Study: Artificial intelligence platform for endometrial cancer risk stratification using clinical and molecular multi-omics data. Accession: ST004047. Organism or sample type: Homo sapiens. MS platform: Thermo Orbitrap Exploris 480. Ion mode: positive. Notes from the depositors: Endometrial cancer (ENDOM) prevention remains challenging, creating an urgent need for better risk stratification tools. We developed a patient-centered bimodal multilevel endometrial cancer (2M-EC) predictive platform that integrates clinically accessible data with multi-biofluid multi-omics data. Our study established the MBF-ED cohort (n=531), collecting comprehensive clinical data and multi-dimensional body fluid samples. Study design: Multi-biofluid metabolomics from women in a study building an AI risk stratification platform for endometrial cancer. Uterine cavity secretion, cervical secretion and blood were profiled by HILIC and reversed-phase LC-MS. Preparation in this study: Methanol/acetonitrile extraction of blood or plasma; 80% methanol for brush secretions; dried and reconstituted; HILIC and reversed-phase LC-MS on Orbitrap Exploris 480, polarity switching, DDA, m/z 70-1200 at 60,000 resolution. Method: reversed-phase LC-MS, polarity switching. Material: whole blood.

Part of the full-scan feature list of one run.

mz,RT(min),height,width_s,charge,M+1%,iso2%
798.562,9.79,1.8e6,5,1,46,-
477.394,9.79,1.0e6,7,-,-,-
868.653,9.79,1.0e6,11,-,-,-
601.519,9.79,9.2e5,21,-,-,-
543.477,9.79,8.7e5,14,1,52,-
636.540,9.79,7.2e5,8,-,-,-
300.262,9.79,7.1e5,11,-,-,-
804.553,9.79,6.1e5,5,-,-,-
634.523,9.79,5.3e5,6,-,-,-
574.454,9.79,4.7e5,5,-,-,-
561.488,9.80,5.9e6,21,1,48,-
533.456,9.80,4.3e6,11,1,48,9
811.666,9.80,1.7e6,15,-,-,-
814.686,9.80,1.4e6,19,-,-,-
236.242,9.80,1.3e6,3,-,-,-
221.154,9.80,1.1e6,3,-,-,-
635.536,9.80,1.1e6,9,-,-,-
525.450,9.80,8.8e5,3,-,-,-
581.506,9.80,6.5e5,7,-,-,-
489.430,9.80,5.8e5,6,-,-,-
275.270,9.80,5.6e5,21,-,-,-
134.100,9.80,5.5e5,17,-,-,-
637.552,9.80,5.3e5,5,-,-,-
265.217,9.80,5.1e5,6,-,-,-
113.107,9.80,5.0e5,10,-,-,-
517.461,9.80,4.7e5,12,-,-,-
579.498,9.81,6.5e6,10,-,-,-
551.467,9.81,1.9e6,8,1,45,-
130.123,9.81,1.5e6,129,-,-,-
329.243,9.81,1.3e6,3,-,-,-
277.285,9.81,1.2e6,5,-,-,-
264.273,9.81,1.2e6,4,-,-,-
800.578,9.81,1.1e6,15,-,-,-
156.138,9.81,1.1e6,60,-,-,-
138.089,9.81,6.9e5,14,-,-,-
445.367,9.81,6.7e5,3,-,-,-
610.504,9.81,5.3e5,5,-,-,-
475.378,9.81,4.9e5,3,-,-,-
615.460,9.81,4.9e5,6,-,-,-
822.702,9.81,4.8e5,4,-,-,-
542.465,9.81,4.7e5,7,-,-,-
321.315,9.82,2.7e6,3,-,-,-
848.718,9.82,1.5e6,5,1,67,-
159.149,9.82,1.4e6,38,-,-,-
878.569,9.82,6.2e5,5,1,79,-
303.305,9.82,5.6e5,3,-,-,-
433.367,9.82,5.0e5,7,-,-,-
744.553,9.83,2.3e6,5,1,37,-
102.122,9.83,1.3e6,6,-,-,-
778.575,9.83,8.2e5,7,1,49,-
580.502,9.84,2.6e6,9,-,-,-
894.600,9.84,2.3e6,5,1,51,-
603.534,9.84,2.1e6,5,1,42,-
83.061,9.84,2.1e6,90,-,-,-
828.554,9.84,2.0e6,5,1,59,18
597.509,9.84,1.1e6,17,-,-,-
606.449,9.84,8.9e5,4,-,-,-
545.492,9.84,8.2e5,14,-,-,-
312.326,9.84,7.0e5,9,-,-,-
75.056,9.85,4.4e6,5,-,-,-
752.558,9.85,2.2e6,5,1,48,12
577.518,9.85,1.8e6,5,1,43,-
651.533,9.85,9.3e5,9,1,45,-
716.639,9.85,5.4e5,4,-,-,-
520.509,9.85,4.7e5,3,-,-,-
718.537,9.86,2.3e6,5,1,44,-
812.670,9.86,1.1e6,12,-,-,-
417.372,9.86,7.3e5,7,-,-,-
305.303,9.86,5.3e5,32,-,-,-
567.462,9.87,1.2e6,7,1,39,-
116.112,9.87,5.9e5,11,-,-,-
580.434,9.88,9.8e5,4,1,45,-
419.388,9.88,7.3e5,10,-,-,-
134.145,9.88,6.7e5,62,-,-,-
85.623,9.88,4.7e5,5,-,-,-
789.611,9.89,2.3e6,19,-,-,-
718.575,9.89,1.4e6,11,1,62,-
87.512,9.89,1.2e6,5,-,-,-
846.636,9.89,7.5e5,8,-,-,-
289.285,9.89,5.4e5,12,-,-,-
251.201,9.91,1.4e6,4,-,-,-
132.145,9.91,1.2e6,54,-,-,-
612.520,9.91,6.2e5,3,-,-,-
221.222,9.91,5.1e5,11,-,-,-
102.124,9.92,4.1e6,4,-,-,-
508.545,9.92,2.4e6,6,1,41,-
752.522,9.92,1.8e6,3,1,31,-
250.257,9.92,1.7e6,5,-,-,-
266.244,9.92,5.4e5,9,-,-,-
84.621,9.93,2.8e6,9,-,-,-
372.293,9.93,1.2e6,5,-,-,-
891.714,9.93,4.7e5,6,-,-,-
84.510,9.94,5.6e6,9,-,-,-
796.619,9.94,2.7e6,11,-,-,-
818.640,9.94,2.3e6,8,1,53,-
102.124,9.94,2.0e6,7,-,-,-
684.203,9.94,1.6e6,5,1,67,67
877.699,9.94,1.1e6,6,1,77,-
469.367,9.94,7.5e5,8,-,-,-
850.668,9.94,5.8e5,11,-,-,-
